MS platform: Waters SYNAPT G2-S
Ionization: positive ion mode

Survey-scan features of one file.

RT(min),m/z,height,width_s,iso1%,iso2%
11.62,523.207,2.0e2,16,-,-
11.62,163.106,1.9e2,21,-,-
11.62,233.076,1.8e2,32,-,-
11.64,139.105,4.1e2,20,-,-
11.64,197.124,4.1e2,35,-,-
11.64,395.217,3.5e2,19,-,-
11.64,143.975,3.2e2,22,-,-
11.64,283.173,2.0e2,14,-,-
11.64,173.091,1.4e2,13,-,-
11.67,321.241,3.3e2,8,-,-
11.67,381.183,3.0e2,17,-,-
11.67,752.613,2.7e2,37,-,-
11.67,147.111,2.1e2,26,-,-
11.67,636.378,1.7e2,6,-,-
11.70,193.120,4.2e2,7,-,-
11.70,175.107,4.0e2,24,-,-
11.70,659.504,3.3e2,7,-,-
11.70,91.498,2.9e2,59,-,-
11.70,131.079,2.6e2,30,-,-
11.70,385.168,2.2e2,18,-,-
11.70,248.860,2.0e2,19,-,-
11.73,115.047,4.6e2,11,-,-
11.73,207.170,4.1e2,18,-,-
11.73,295.227,4.0e2,18,-,-
11.73,133.095,3.9e2,16,-,-
11.73,214.250,3.7e2,44,-,-
11.73,179.029,3.6e2,45,-,-
11.73,167.981,2.4e2,18,-,-
11.79,137.958,4.8e2,19,-,-
11.82,339.162,5.0e2,15,-,-
11.82,245.878,4.8e2,37,-,-
11.82,273.169,4.2e2,32,-,-
11.82,581.286,4.0e2,19,-,-
11.82,78.992,3.9e2,23,-,-
11.82,235.201,3.0e2,13,-,-
11.82,195.024,2.8e2,14,-,-
11.82,277.215,2.7e2,31,-,-
11.82,785.311,2.3e2,23,-,-
11.82,356.304,1.8e2,18,-,-
11.82,497.252,1.7e2,15,-,-
11.82,297.242,1.5e2,18,-,-
11.86,279.231,4.8e2,19,-,-
11.86,357.238,4.3e2,17,-,-
11.86,137.002,2.8e2,37,-,-
11.86,101.958,2.8e2,26,-,-
11.86,175.144,2.3e2,31,-,-
11.89,77.031,5.1e2,26,-,-
11.89,236.165,4.2e2,11,-,-
11.89,345.248,3.0e2,13,-,-
11.89,166.091,2.2e2,9,-,-
11.89,140.076,2.2e2,13,-,-
11.92,818.395,4.6e2,13,-,-
11.92,282.277,3.3e2,30,-,-
11.92,285.241,3.1e2,15,-,-
11.92,158.091,2.2e2,19,-,-
11.92,221.187,2.0e2,19,-,-
11.98,87.997,5.1e2,24,-,-
11.98,357.243,3.8e2,30,-,-
11.98,161.076,3.2e2,13,-,-
11.98,551.346,2.8e2,33,-,-
11.98,250.858,2.7e2,45,-,-
11.98,242.882,2.2e2,26,-,-
12.01,301.089,5.1e2,6,-,-
12.01,135.073,3.2e2,33,-,-
12.01,310.311,3.1e2,24,-,-
12.01,132.049,2.3e2,22,-,-
12.01,195.170,1.9e2,11,-,-
12.04,121.059,4.4e2,10,-,-
12.04,367.268,4.0e2,32,-,-
12.04,133.079,3.4e2,30,-,-
12.04,217.881,3.2e2,37,-,-
12.04,179.058,1.9e2,17,-,-
12.08,251.197,3.6e2,63,-,-
12.08,223.202,3.6e2,13,-,-
12.11,356.300,4.6e2,19,-,-
12.11,191.174,4.5e2,38,-,-
12.11,209.185,4.4e2,58,-,-
12.11,350.257,4.4e2,41,-,-
12.11,177.109,3.7e2,36,-,-
12.11,128.112,2.9e2,15,-,-
12.11,332.334,2.7e2,27,-,-
12.11,233.071,2.2e2,31,-,-
12.14,584.502,3.8e2,11,-,-
12.14,311.200,3.3e2,23,-,-
12.20,279.157,2.8e2,11,-,-
12.20,377.209,2.7e2,14,-,-
12.23,508.397,4.3e2,36,-,-
12.23,365.209,3.8e2,38,-,-
12.23,193.098,3.5e2,13,-,-
12.23,507.190,3.5e2,41,-,-
12.23,397.163,3.3e2,14,-,-
12.23,193.154,2.7e2,15,-,-
12.26,405.274,2.9e2,16,-,-
12.26,171.095,2.5e2,16,-,-
12.29,236.164,4.2e2,25,-,-
12.29,337.106,4.2e2,22,-,-
12.32,597.245,2.8e2,25,-,-
12.32,285.297,2.6e2,19,-,-
12.32,413.220,2.5e2,14,-,-
12.32,250.178,2.2e2,19,-,-
